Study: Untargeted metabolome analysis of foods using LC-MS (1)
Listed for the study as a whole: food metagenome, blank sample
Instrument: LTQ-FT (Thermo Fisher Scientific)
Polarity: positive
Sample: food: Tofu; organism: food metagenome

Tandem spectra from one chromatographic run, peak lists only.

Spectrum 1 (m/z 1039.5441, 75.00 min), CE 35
ion at 560.547, 100
ion at 904.077, 66
ion at 721.310, 44
ion at 855.395, 25
ion at 468.718, 16

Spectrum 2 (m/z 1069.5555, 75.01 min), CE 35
ion at 1039.096, 100
ion at 872.446, 67
ion at 679.369, 24
ion at 1052.696, 22
ion at 785.792, 20
ion at 614.644, 19
ion at 351.829, 16
ion at 991.458, 16
ion at 380.464, 15

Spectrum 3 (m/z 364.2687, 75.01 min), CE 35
ion at 346.208, 100
ion at 305.265, 67
ion at 137.046, 23
ion at 329.339, 18
ion at 347.160, 16
ion at 323.359, 16
ion at 276.841, 13
ion at 209.248, 13
ion at 153.036, 12
ion at 315.189, 11
ion at 184.943, 11
ion at 202.856, 9
ion at 149.013, 7
ion at 219.180, 6

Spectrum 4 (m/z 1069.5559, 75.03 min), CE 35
ion at 1048.432, 100
ion at 925.161, 71
ion at 1014.667, 51
ion at 885.118, 43
ion at 1038.384, 25

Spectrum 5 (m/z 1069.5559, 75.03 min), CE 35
ion at 462.505, 100
ion at 1005.918, 38
ion at 679.487, 29
ion at 398.891, 28
ion at 891.622, 19

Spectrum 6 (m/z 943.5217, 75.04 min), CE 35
ion at 932.201, 100
ion at 925.963, 83
ion at 581.586, 68
ion at 890.650, 58
ion at 800.493, 50
ion at 697.852, 31
ion at 772.008, 27
ion at 781.287, 22
ion at 906.346, 21
ion at 904.936, 19
ion at 816.641, 10

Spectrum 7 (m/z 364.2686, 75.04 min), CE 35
ion at 346.207, 100
ion at 305.139, 80
ion at 323.236, 30
ion at 154.975, 20
ion at 219.205, 18
ion at 328.839, 17
ion at 185.064, 16
ion at 122.878, 16
ion at 151.076, 16
ion at 347.151, 16
ion at 341.830, 14
ion at 295.138, 12
ion at 175.185, 12
ion at 140.998, 12

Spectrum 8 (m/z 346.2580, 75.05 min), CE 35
ion at 328.099, 100
ion at 329.036, 79
ion at 293.313, 58
ion at 275.281, 52
ion at 235.224, 49
ion at 310.785, 40
ion at 264.893, 21
ion at 241.157, 18
ion at 253.214, 16
ion at 314.887, 16
ion at 297.190, 15
ion at 141.122, 14
ion at 169.027, 13
ion at 239.259, 11

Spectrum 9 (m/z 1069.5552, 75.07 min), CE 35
ion at 1038.148, 100
ion at 725.510, 82
ion at 1026.027, 79
ion at 837.402, 71
ion at 980.966, 39
ion at 1033.697, 31
ion at 1050.623, 29
ion at 887.754, 21
ion at 922.595, 16
ion at 1032.178, 15

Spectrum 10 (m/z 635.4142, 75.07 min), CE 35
ion at 616.575, 100
ion at 618.610, 43
ion at 313.185, 42
ion at 519.354, 36
ion at 599.253, 34
ion at 358.726, 31
ion at 617.360, 30
ion at 435.314, 22
ion at 455.065, 21
ion at 410.235, 21
ion at 441.724, 17
ion at 215.088, 15
ion at 303.283, 14
ion at 587.560, 13

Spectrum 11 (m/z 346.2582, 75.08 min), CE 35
ion at 328.394, 100
ion at 329.211, 94
ion at 279.257, 89
ion at 293.257, 89
ion at 275.217, 88
ion at 337.044, 55
ion at 241.025, 54
ion at 310.205, 54
ion at 205.264, 34
ion at 211.096, 31
ion at 213.155, 30
ion at 193.095, 30
ion at 297.143, 30
ion at 327.733, 29

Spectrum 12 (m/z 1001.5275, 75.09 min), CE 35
ion at 813.007, 100
ion at 983.806, 84
ion at 972.983, 82
ion at 783.450, 50
ion at 958.392, 39
ion at 705.521, 24
ion at 567.040, 15

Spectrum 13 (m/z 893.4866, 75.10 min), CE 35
ion at 857.254, 100
ion at 689.302, 63
ion at 563.362, 55
ion at 582.396, 36
ion at 750.674, 29
ion at 874.701, 27
ion at 785.381, 23
ion at 601.120, 23
ion at 829.484, 21
ion at 549.993, 21
ion at 351.059, 21
ion at 846.722, 15
ion at 814.924, 14
ion at 551.494, 11

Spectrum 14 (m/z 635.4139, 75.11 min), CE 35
ion at 623.494, 100
ion at 617.398, 93
ion at 325.249, 69
ion at 494.399, 65
ion at 277.127, 61
ion at 599.102, 48
ion at 469.355, 46
ion at 477.101, 39
ion at 608.094, 36
ion at 416.726, 32
ion at 517.302, 25
ion at 373.072, 24
ion at 491.447, 23
ion at 597.496, 19

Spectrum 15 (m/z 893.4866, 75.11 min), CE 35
ion at 876.521, 100
ion at 808.831, 50
ion at 816.708, 43
ion at 858.296, 43
ion at 859.334, 34
ion at 864.721, 32
ion at 688.732, 15

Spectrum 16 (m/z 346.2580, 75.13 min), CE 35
ion at 275.263, 100
ion at 328.101, 92
ion at 241.092, 66
ion at 293.180, 65
ion at 329.180, 54
ion at 310.968, 40
ion at 177.224, 32
ion at 219.251, 31
ion at 207.167, 26
ion at 253.106, 23
ion at 235.264, 22
ion at 200.903, 17
ion at 211.107, 17
ion at 297.035, 16

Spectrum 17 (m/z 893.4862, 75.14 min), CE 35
ion at 636.874, 100
ion at 818.083, 63
ion at 815.868, 44
ion at 796.055, 36
ion at 876.454, 28
ion at 646.557, 27
ion at 742.973, 22
ion at 814.692, 20
ion at 698.483, 17
ion at 399.405, 15
ion at 606.719, 7

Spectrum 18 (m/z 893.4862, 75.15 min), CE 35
ion at 876.754, 100
ion at 775.900, 24
ion at 763.818, 21
ion at 856.687, 10

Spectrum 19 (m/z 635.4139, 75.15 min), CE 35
ion at 599.208, 100
ion at 413.427, 87
ion at 549.301, 76
ion at 465.295, 73
ion at 617.142, 64
ion at 589.123, 56
ion at 434.330, 51
ion at 547.824, 50
ion at 531.379, 47
ion at 431.299, 43
ion at 249.168, 43
ion at 618.190, 40
ion at 493.223, 39
ion at 494.502, 30

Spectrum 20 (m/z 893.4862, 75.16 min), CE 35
ion at 877.476, 100
ion at 837.350, 42
ion at 715.203, 31
ion at 867.488, 29
ion at 569.281, 26
ion at 787.507, 21
ion at 741.280, 20
ion at 841.781, 20
ion at 876.509, 15
ion at 878.644, 14
ion at 735.458, 14
ion at 859.805, 13
ion at 743.424, 6

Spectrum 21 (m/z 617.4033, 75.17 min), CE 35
ion at 492.324, 100
ion at 585.384, 95
ion at 599.639, 63
ion at 581.182, 27
ion at 519.402, 25
ion at 467.449, 23
ion at 373.318, 14
ion at 285.191, 12
ion at 353.012, 11
ion at 423.354, 10
ion at 600.685, 9
ion at 598.710, 9
ion at 443.357, 9
ion at 390.356, 9

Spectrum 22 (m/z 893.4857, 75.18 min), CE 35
ion at 785.109, 100
ion at 377.212, 91
ion at 875.509, 55
ion at 832.160, 46
ion at 865.458, 41
ion at 725.422, 35
ion at 402.979, 35
ion at 729.371, 33
ion at 876.523, 33
ion at 440.450, 30
ion at 567.383, 28
ion at 573.372, 21
ion at 530.401, 20
ion at 549.019, 18

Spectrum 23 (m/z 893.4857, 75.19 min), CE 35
ion at 885.597, 100
ion at 857.982, 58
ion at 614.828, 50
ion at 739.435, 48
ion at 614.121, 42
ion at 586.404, 41
ion at 876.482, 37
ion at 877.253, 33
ion at 814.534, 32
ion at 573.342, 31
ion at 822.535, 31
ion at 609.137, 25
ion at 530.505, 24
ion at 714.709, 16

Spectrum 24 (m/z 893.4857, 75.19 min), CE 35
ion at 877.104, 100
ion at 371.059, 52
ion at 799.859, 36
ion at 569.381, 29
ion at 664.406, 29
ion at 662.482, 22
ion at 851.765, 20
ion at 617.384, 15
ion at 859.785, 10
ion at 737.710, 9

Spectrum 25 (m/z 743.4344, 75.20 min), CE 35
ion at 599.409, 100
ion at 651.225, 74
ion at 567.094, 67
ion at 725.044, 59
ion at 442.705, 45
ion at 583.422, 39
ion at 405.222, 34
ion at 503.965, 34
ion at 549.161, 31
ion at 281.324, 27
ion at 581.793, 27
ion at 699.243, 25
ion at 385.045, 21
ion at 696.674, 20

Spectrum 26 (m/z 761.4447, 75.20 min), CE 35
ion at 717.089, 100
ion at 326.401, 94
ion at 397.361, 30
ion at 639.526, 27
ion at 681.233, 18
ion at 586.296, 14

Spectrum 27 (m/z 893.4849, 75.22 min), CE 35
ion at 424.486, 100
ion at 744.929, 52
ion at 690.576, 52
ion at 840.218, 43
ion at 878.663, 41
ion at 859.184, 27
ion at 877.607, 22
ion at 794.063, 19
ion at 581.349, 18
ion at 766.246, 18
ion at 752.789, 16
ion at 429.103, 12

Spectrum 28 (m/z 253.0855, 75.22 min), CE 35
ion at 151.028, 100
ion at 235.213, 55
ion at 238.095, 28
ion at 225.265, 27
ion at 217.229, 25
ion at 151.969, 14
ion at 231.985, 10
ion at 193.117, 6
ion at 197.134, 6
ion at 211.270, 5
ion at 179.172, 5
ion at 168.983, 5
ion at 239.272, 5
ion at 147.095, 5

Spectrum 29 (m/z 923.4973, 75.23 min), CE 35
ion at 423.454, 100
ion at 581.628, 64
ion at 724.956, 59
ion at 580.981, 57
ion at 743.170, 43
ion at 599.430, 31
ion at 847.734, 30
ion at 900.565, 19
ion at 566.841, 19
ion at 567.479, 16
ion at 329.202, 15
ion at 768.354, 15
ion at 584.953, 15
ion at 405.384, 9

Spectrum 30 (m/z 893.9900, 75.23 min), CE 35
ion at 566.917, 100
ion at 581.549, 85
ion at 760.710, 69
ion at 405.193, 56
ion at 742.974, 49
ion at 423.426, 48
ion at 725.250, 48
ion at 584.889, 32
ion at 875.238, 32
ion at 441.335, 29
ion at 549.398, 15
ion at 737.642, 12
ion at 724.568, 10
ion at 695.399, 8

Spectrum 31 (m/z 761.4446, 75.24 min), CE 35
ion at 744.140, 100
ion at 409.141, 67
ion at 562.964, 57
ion at 714.943, 43
ion at 568.368, 41
ion at 720.041, 23
ion at 326.852, 19
ion at 627.462, 18
ion at 689.431, 16
ion at 730.730, 15
ion at 289.353, 12
ion at 254.981, 12
ion at 682.629, 11
ion at 742.385, 10

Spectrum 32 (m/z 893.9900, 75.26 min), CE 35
ion at 567.004, 100
ion at 423.457, 99
ion at 725.278, 98
ion at 581.395, 64
ion at 760.983, 38
ion at 441.060, 37
ion at 584.689, 37
ion at 743.391, 34
ion at 742.554, 33
ion at 874.761, 32
ion at 599.635, 19
ion at 405.232, 15
ion at 433.349, 14
ion at 875.631, 13

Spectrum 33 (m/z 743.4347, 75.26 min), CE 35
ion at 599.249, 100
ion at 581.302, 72
ion at 725.417, 53
ion at 412.441, 42
ion at 235.039, 38
ion at 611.254, 33
ion at 423.174, 31
ion at 642.699, 26
ion at 491.331, 21
ion at 485.033, 20
ion at 421.186, 19
ion at 411.333, 15
ion at 571.093, 13
ion at 533.186, 9

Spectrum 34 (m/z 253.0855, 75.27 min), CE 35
ion at 151.026, 100
ion at 235.209, 85
ion at 225.110, 27
ion at 217.219, 25
ion at 238.189, 25
ion at 128.929, 10
ion at 165.026, 8
ion at 151.914, 8
ion at 169.149, 7
ion at 231.872, 4
ion at 138.904, 4
ion at 166.972, 4

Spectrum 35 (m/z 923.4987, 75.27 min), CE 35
ion at 724.981, 100
ion at 581.319, 83
ion at 423.338, 75
ion at 742.962, 45
ion at 567.090, 35
ion at 507.295, 19
ion at 904.592, 14
ion at 905.258, 12
ion at 405.366, 10
ion at 375.407, 7
ion at 617.439, 6
ion at 558.313, 5
ion at 768.897, 4
ion at 736.055, 4

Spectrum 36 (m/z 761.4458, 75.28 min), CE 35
ion at 746.568, 100
ion at 743.271, 79
ion at 725.271, 50
ion at 503.178, 34
ion at 327.161, 30
ion at 700.330, 26
ion at 744.020, 25
ion at 377.209, 23
ion at 417.689, 21
ion at 310.195, 14
ion at 537.632, 10
ion at 715.237, 9
ion at 686.784, 9
ion at 647.424, 8

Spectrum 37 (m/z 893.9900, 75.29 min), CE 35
ion at 725.152, 100
ion at 567.039, 67
ion at 423.346, 47
ion at 581.451, 34
ion at 743.198, 29
ion at 584.999, 22
ion at 599.522, 17
ion at 761.619, 14
ion at 616.578, 8
ion at 875.428, 8
ion at 760.964, 7
ion at 874.506, 7
ion at 441.253, 6
ion at 598.433, 6

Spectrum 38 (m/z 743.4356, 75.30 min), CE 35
ion at 599.557, 100
ion at 725.515, 99
ion at 441.317, 52
ion at 601.934, 45
ion at 699.038, 42
ion at 228.010, 41
ion at 422.864, 41
ion at 404.877, 33
ion at 566.537, 32
ion at 354.239, 26
ion at 563.548, 23
ion at 411.361, 22
ion at 670.915, 16
ion at 707.370, 13

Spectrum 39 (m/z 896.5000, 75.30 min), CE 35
ion at 877.513, 100
ion at 621.634, 47
ion at 890.464, 46
ion at 859.698, 39
ion at 670.702, 37
ion at 680.511, 27
ion at 673.946, 16

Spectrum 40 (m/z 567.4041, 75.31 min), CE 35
ion at 423.438, 100
ion at 405.395, 14
ion at 485.508, 5
ion at 217.040, 5
ion at 480.891, 5
ion at 503.051, 4
ion at 343.421, 3

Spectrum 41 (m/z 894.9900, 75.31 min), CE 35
ion at 726.027, 100
ion at 423.459, 94
ion at 876.571, 56
ion at 424.275, 51
ion at 582.610, 47
ion at 743.442, 43
ion at 586.112, 39
ion at 762.111, 34
ion at 744.398, 32
ion at 566.972, 27
ion at 581.192, 23
ion at 859.490, 23
ion at 568.297, 22
ion at 718.172, 22

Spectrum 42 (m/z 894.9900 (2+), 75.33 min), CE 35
ion at 568.040, 100
ion at 582.014, 97
ion at 424.403, 77
ion at 846.043, 55
ion at 423.630, 50
ion at 566.816, 47
ion at 725.583, 46
ion at 870.287, 40
ion at 618.185, 37
ion at 744.148, 36
ion at 585.452, 36
ion at 406.385, 22
ion at 875.926, 19
ion at 804.509, 17

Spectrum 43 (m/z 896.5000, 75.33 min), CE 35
ion at 767.383, 100
ion at 460.104, 28

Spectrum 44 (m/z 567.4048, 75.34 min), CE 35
ion at 423.328, 100
ion at 548.959, 19
ion at 549.666, 12
ion at 405.253, 8
ion at 521.376, 6
ion at 537.488, 5
ion at 217.253, 5
ion at 517.817, 4
ion at 419.484, 4
ion at 479.420, 4
ion at 367.233, 4
ion at 463.386, 3
ion at 218.840, 3

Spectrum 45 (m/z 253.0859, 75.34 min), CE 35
ion at 151.002, 100
ion at 235.152, 51
ion at 238.054, 25
ion at 197.109, 15
ion at 217.069, 14
ion at 129.048, 13
ion at 167.085, 13
ion at 225.051, 9
ion at 207.096, 7
ion at 178.979, 5
ion at 95.040, 4
ion at 141.003, 4
ion at 211.114, 3
ion at 182.092, 3

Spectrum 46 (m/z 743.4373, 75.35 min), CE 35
ion at 600.125, 100
ion at 550.670, 72
ion at 600.857, 69
ion at 671.437, 60
ion at 289.077, 50
ion at 727.151, 49
ion at 534.680, 20
ion at 582.612, 18
ion at 423.029, 16
ion at 326.032, 10

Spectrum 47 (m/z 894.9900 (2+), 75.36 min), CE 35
ion at 726.277, 100
ion at 567.963, 90
ion at 876.172, 81
ion at 424.617, 69
ion at 442.167, 49
ion at 586.187, 40
ion at 582.620, 40
ion at 351.182, 26
ion at 567.096, 24
ion at 762.046, 23
ion at 725.522, 23
ion at 877.098, 23
ion at 743.757, 23
ion at 422.709, 21

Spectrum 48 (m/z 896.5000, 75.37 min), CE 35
ion at 775.498, 100
ion at 797.608, 87
ion at 822.505, 64
ion at 777.754, 62
ion at 435.274, 49
ion at 818.366, 47
ion at 521.319, 39

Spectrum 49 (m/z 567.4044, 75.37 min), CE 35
ion at 422.922, 100
ion at 549.232, 66
ion at 521.049, 51
ion at 548.463, 33
ion at 217.071, 31
ion at 189.156, 29
ion at 506.910, 17
ion at 416.858, 15
ion at 441.345, 14
ion at 402.406, 11
ion at 539.537, 10
ion at 323.110, 9
ion at 508.960, 9
ion at 219.128, 9

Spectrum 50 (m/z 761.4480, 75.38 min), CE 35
ion at 632.956, 100
ion at 480.890, 60
ion at 284.091, 54

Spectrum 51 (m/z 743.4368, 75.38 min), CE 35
ion at 726.633, 100
ion at 727.369, 38
ion at 568.437, 33
ion at 688.167, 28
ion at 406.368, 27
ion at 606.246, 25
ion at 533.054, 19
ion at 564.467, 17
ion at 600.511, 16
ion at 685.502, 15
ion at 625.811, 6

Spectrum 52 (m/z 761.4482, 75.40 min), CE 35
ion at 465.689, 100
ion at 686.547, 40
ion at 744.699, 30
ion at 640.573, 28
ion at 632.293, 21
ion at 556.404, 14

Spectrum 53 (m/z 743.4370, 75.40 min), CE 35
ion at 582.550, 100
ion at 727.470, 79
ion at 534.225, 74
ion at 642.750, 70
ion at 406.064, 69
ion at 440.992, 61
ion at 614.702, 38

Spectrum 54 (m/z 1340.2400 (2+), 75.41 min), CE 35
ion at 1961.592, 100
ion at 1981.144, 20
ion at 1951.431, 15
ion at 1965.452, 12
ion at 1984.684, 9
ion at 1982.931, 3
ion at 1922.024, 3
ion at 1856.094, 3

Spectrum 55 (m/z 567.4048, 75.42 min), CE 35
ion at 424.333, 100
ion at 538.225, 26
ion at 521.731, 23
ion at 485.582, 20
ion at 550.514, 18
ion at 182.058, 15
ion at 549.522, 13
ion at 299.226, 13
ion at 497.537, 13
ion at 491.314, 12
ion at 509.839, 12
ion at 268.233, 11
ion at 523.415, 10
ion at 506.323, 9

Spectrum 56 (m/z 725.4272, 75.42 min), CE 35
ion at 581.403, 100
ion at 423.356, 5
ion at 227.232, 3
ion at 420.340, 3
ion at 690.282, 3

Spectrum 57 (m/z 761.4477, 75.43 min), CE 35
ion at 717.023, 100
ion at 745.298, 86
ion at 708.777, 77
ion at 704.988, 73
ion at 498.363, 71
ion at 455.532, 49
ion at 461.505, 47

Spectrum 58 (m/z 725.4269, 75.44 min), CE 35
ion at 581.384, 100
ion at 549.300, 5
ion at 706.535, 5
ion at 405.284, 4
ion at 365.225, 3

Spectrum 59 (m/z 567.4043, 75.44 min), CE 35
ion at 424.472, 100
ion at 549.821, 50
ion at 326.327, 34
ion at 550.603, 32
ion at 551.230, 27
ion at 378.356, 26
ion at 406.442, 25
ion at 494.191, 17

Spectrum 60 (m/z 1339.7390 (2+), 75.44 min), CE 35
ion at 1919.353, 100
ion at 1972.217, 95
ion at 1998.880, 91
ion at 1953.584, 91
ion at 1982.849, 77
ion at 1921.721, 36
ion at 1987.202, 30
ion at 1912.862, 24
ion at 1933.427, 21
ion at 1873.302, 18
ion at 1962.515, 14
ion at 1947.613, 10
ion at 1956.527, 9
ion at 1689.465, 7

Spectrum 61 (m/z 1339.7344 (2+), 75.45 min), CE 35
ion at 1951.177, 100
ion at 1999.499, 99
ion at 1940.735, 76
ion at 1913.215, 75
ion at 1959.828, 65
ion at 1693.354, 35
ion at 1966.918, 33
ion at 1972.456, 30
ion at 1952.940, 23
ion at 1945.947, 18
ion at 1968.243, 15
ion at 1988.857, 14
ion at 1903.688, 12
ion at 1954.432, 12

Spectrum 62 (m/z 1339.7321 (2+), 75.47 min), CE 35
ion at 1988.133, 100
ion at 1983.831, 65
ion at 1870.449, 49
ion at 1938.942, 29
ion at 1972.196, 27
ion at 1944.786, 25
ion at 1850.766, 23
ion at 1986.239, 19
ion at 1844.031, 17
ion at 1999.410, 15
ion at 1934.007, 15
ion at 1985.243, 14
ion at 1977.010, 14
ion at 1866.761, 11

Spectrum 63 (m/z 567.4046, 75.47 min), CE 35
ion at 423.349, 100
ion at 424.375, 95
ion at 550.564, 29
ion at 533.051, 29
ion at 548.029, 23
ion at 538.070, 20
ion at 485.344, 17
ion at 549.492, 14
ion at 551.307, 13
ion at 442.012, 11
ion at 493.842, 11
ion at 269.154, 10
ion at 215.165, 10
ion at 315.362, 10

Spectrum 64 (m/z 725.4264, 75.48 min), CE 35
ion at 581.389, 100
ion at 706.385, 4

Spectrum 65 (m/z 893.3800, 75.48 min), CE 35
ion at 876.312, 100
ion at 725.164, 61
ion at 861.637, 40
ion at 826.425, 37
ion at 256.301, 33
ion at 341.100, 32
ion at 395.400, 19
ion at 855.050, 9

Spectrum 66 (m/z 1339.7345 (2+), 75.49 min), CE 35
ion at 1892.632, 100
ion at 1943.380, 45
ion at 1840.482, 40
ion at 1960.046, 29
ion at 1861.694, 28
ion at 1951.102, 28
ion at 1987.179, 26
ion at 1978.398, 19
ion at 1989.821, 18
ion at 1775.186, 16
ion at 1911.349, 15
ion at 1881.443, 11
ion at 1971.559, 10
ion at 1996.659, 9

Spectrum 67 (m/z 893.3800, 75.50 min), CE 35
ion at 876.044, 100
ion at 405.250, 47
ion at 598.921, 35
ion at 615.570, 25
ion at 879.068, 22

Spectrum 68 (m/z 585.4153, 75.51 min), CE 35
ion at 567.373, 100
ion at 566.650, 75
ion at 282.104, 73
ion at 568.481, 60
ion at 556.518, 58
ion at 409.358, 52
ion at 265.313, 38
ion at 400.201, 31
ion at 544.579, 27
ion at 288.185, 26
ion at 512.246, 23
ion at 555.310, 21
ion at 286.020, 20
ion at 199.029, 19

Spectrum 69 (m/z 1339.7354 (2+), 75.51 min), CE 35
ion at 1971.808, 100
ion at 1963.221, 32
ion at 1994.842, 28
ion at 1975.424, 23
ion at 1857.993, 16
ion at 1942.845, 15
ion at 1990.522, 10
ion at 1984.882, 7
ion at 1959.374, 7
ion at 1986.191, 5
ion at 1997.476, 5
ion at 1900.803, 4
ion at 1957.722, 4

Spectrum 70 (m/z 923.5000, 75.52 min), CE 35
ion at 901.386, 100
ion at 834.652, 86
ion at 725.274, 48
ion at 915.562, 44
ion at 823.052, 34
ion at 423.326, 29
ion at 405.147, 28
ion at 567.055, 26
ion at 843.789, 24
ion at 581.273, 18
ion at 267.268, 17
ion at 743.416, 13
ion at 593.248, 12
ion at 758.289, 10

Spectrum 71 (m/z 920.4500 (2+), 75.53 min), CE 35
ion at 1823.437, 100
ion at 1582.910, 53
ion at 480.028, 14
ion at 902.929, 13
ion at 1706.946, 12
ion at 666.501, 11
ion at 757.283, 8
ion at 970.051, 6
ion at 1729.023, 5
ion at 1663.771, 4

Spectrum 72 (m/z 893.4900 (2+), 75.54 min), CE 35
ion at 1780.797, 100
ion at 1711.981, 70
ion at 1249.463, 37
ion at 763.578, 36
ion at 1777.373, 30
ion at 1778.803, 23
ion at 788.608, 19
ion at 1590.543, 18
ion at 409.478, 17
ion at 1551.341, 16
ion at 1673.578, 14
ion at 617.630, 13
ion at 713.210, 13
ion at 417.980, 11

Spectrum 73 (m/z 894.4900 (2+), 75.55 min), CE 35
ion at 423.325, 100
ion at 567.109, 88
ion at 725.201, 66
ion at 581.403, 44
ion at 742.756, 29
ion at 585.202, 28
ion at 441.368, 23
ion at 599.244, 15
ion at 617.155, 13
ion at 874.581, 10
ion at 405.611, 7
ion at 566.279, 6
ion at 404.948, 5
ion at 614.126, 5

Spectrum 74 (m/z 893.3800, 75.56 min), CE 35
ion at 581.169, 100
ion at 885.174, 88
ion at 839.030, 75
ion at 876.550, 58
ion at 594.628, 24
ion at 875.560, 20
ion at 463.114, 20
ion at 834.046, 18
ion at 423.169, 17
ion at 759.618, 16
ion at 788.351, 13

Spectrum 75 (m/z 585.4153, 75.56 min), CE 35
ion at 479.284, 100
ion at 567.345, 67
ion at 539.126, 59
ion at 519.303, 42
ion at 497.958, 23
ion at 190.023, 19
ion at 351.691, 19

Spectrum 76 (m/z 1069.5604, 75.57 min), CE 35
ion at 1032.396, 100
ion at 1034.121, 88
ion at 1060.807, 60
ion at 605.573, 50
ion at 830.144, 49
ion at 954.893, 27
ion at 305.124, 24

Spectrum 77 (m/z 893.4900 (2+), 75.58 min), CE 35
ion at 876.592, 100
ion at 617.050, 98
ion at 418.462, 64
ion at 1645.676, 54
ion at 833.330, 48
ion at 844.720, 43
ion at 1654.016, 36
ion at 1052.421, 34
ion at 858.552, 31
ion at 422.632, 28
ion at 848.885, 27
ion at 1228.240, 27
ion at 567.377, 25
ion at 562.861, 21

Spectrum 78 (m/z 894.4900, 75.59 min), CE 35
ion at 725.322, 100
ion at 567.112, 87
ion at 423.255, 72
ion at 742.838, 49
ion at 876.224, 23
ion at 584.608, 18
ion at 875.036, 16
ion at 761.049, 15
ion at 849.779, 14
ion at 441.251, 11
ion at 581.091, 11
ion at 586.261, 8
ion at 680.586, 8
ion at 877.181, 8

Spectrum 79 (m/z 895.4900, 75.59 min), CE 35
ion at 877.422, 100
ion at 776.669, 40
ion at 817.925, 39
ion at 763.346, 30
ion at 684.387, 23
ion at 851.395, 10
ion at 781.735, 9

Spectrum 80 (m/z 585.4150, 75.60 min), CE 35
ion at 549.333, 100
ion at 567.024, 96
ion at 520.602, 52
ion at 407.682, 40
ion at 539.405, 34
ion at 376.265, 27
ion at 569.747, 26
ion at 384.984, 24
ion at 423.400, 23
ion at 473.274, 23
ion at 477.847, 21
ion at 525.460, 20
ion at 415.381, 18
ion at 323.003, 14

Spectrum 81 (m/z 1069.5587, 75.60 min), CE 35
ion at 450.086, 100
ion at 763.701, 78
ion at 585.849, 27
ion at 410.736, 16

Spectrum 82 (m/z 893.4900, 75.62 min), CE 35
ion at 876.339, 100
ion at 759.669, 70
ion at 875.432, 43
ion at 775.549, 41
ion at 581.573, 26
ion at 814.776, 26
ion at 743.353, 25
ion at 551.408, 19
ion at 829.216, 18
ion at 309.211, 13
ion at 418.135, 9
ion at 574.182, 7

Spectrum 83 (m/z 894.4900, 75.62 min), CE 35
ion at 748.861, 100
ion at 708.270, 80
ion at 776.275, 44
ion at 705.767, 42
ion at 662.182, 39
ion at 617.291, 35
ion at 877.538, 35
ion at 876.467, 18

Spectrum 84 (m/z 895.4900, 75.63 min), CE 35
ion at 583.418, 100
ion at 769.732, 79
ion at 850.362, 58
ion at 314.675, 29

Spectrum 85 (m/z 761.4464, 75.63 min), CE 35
ion at 744.348, 100
ion at 585.225, 50
ion at 741.275, 48
ion at 581.303, 44
ion at 568.382, 31
ion at 243.223, 25
ion at 548.409, 22
ion at 229.738, 20
ion at 576.536, 16
ion at 282.873, 16
ion at 743.742, 14
ion at 751.989, 12
ion at 325.966, 9

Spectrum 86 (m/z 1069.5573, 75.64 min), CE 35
ion at 911.826, 100
ion at 632.389, 51
ion at 724.703, 47
ion at 584.703, 38
ion at 1032.804, 30
ion at 283.297, 28
ion at 872.635, 18
ion at 972.496, 17

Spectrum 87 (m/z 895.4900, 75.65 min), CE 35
ion at 878.200, 100
ion at 876.781, 94
ion at 695.590, 89
ion at 878.815, 71
ion at 749.106, 47
ion at 858.571, 47
ion at 727.034, 40
ion at 733.542, 39
ion at 669.772, 36

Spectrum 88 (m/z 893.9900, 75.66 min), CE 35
ion at 725.238, 100
ion at 566.962, 81
ion at 742.857, 79
ion at 581.411, 67
ion at 585.170, 55
ion at 423.448, 53
ion at 874.929, 30
ion at 599.506, 20
ion at 441.361, 16
ion at 761.275, 14
ion at 405.355, 14
ion at 505.374, 11
ion at 549.542, 11
ion at 424.117, 10

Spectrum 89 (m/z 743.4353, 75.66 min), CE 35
ion at 599.355, 100
ion at 725.057, 46
ion at 580.739, 18
ion at 405.127, 15
ion at 403.259, 15
ion at 708.196, 12
ion at 659.362, 12
ion at 601.513, 12
ion at 616.981, 10
ion at 351.108, 8
ion at 425.376, 8
ion at 711.476, 7
ion at 725.719, 7
ion at 707.455, 5

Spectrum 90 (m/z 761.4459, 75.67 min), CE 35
ion at 743.615, 100
ion at 742.661, 67
ion at 728.651, 64
ion at 740.208, 34
ion at 623.467, 29
ion at 640.320, 24
ion at 698.334, 22
ion at 319.058, 20
ion at 725.541, 18
ion at 599.052, 18
ion at 656.346, 7

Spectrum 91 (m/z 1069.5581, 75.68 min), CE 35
ion at 562.158, 100
ion at 618.426, 27
